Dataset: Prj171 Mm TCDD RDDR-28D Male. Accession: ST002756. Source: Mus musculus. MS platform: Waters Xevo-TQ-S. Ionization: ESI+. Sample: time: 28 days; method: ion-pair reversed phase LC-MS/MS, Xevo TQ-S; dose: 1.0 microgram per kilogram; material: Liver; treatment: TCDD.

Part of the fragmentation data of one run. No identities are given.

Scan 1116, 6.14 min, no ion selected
150.1000  100
156.1000  79
208.0000  41
194.0000  8

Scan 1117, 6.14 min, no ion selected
150.1000  100
156.1000  73
208.0000  36
194.0000  5

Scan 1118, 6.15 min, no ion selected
150.1000  100
156.1000  71
208.0000  31
194.0000  4

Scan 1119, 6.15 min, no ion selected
150.1000  100
156.1000  87
208.0000  38
194.0000  15

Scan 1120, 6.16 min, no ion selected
150.1000  100
156.1000  69
208.0000  31
194.0000  16

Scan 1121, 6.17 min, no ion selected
150.1000  100
156.1000  70
208.0000  25
194.0000  13

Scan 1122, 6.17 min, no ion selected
150.1000  100
156.1000  81
208.0000  29
194.0000  14

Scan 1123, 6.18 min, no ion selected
156.1000  100
150.1000  90
208.0000  26
194.0000  13

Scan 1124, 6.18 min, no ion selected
156.1000  100
150.1000  95
208.0000  15
194.0000  9

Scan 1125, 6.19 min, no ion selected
150.1000  100
156.1000  92
208.0000  32
194.0000  12

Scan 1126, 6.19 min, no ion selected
150.1000  100
156.1000  88
208.0000  13
194.0000  12

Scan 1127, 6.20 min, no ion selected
150.1000  100
156.1000  90
208.0000  17
194.0000  10
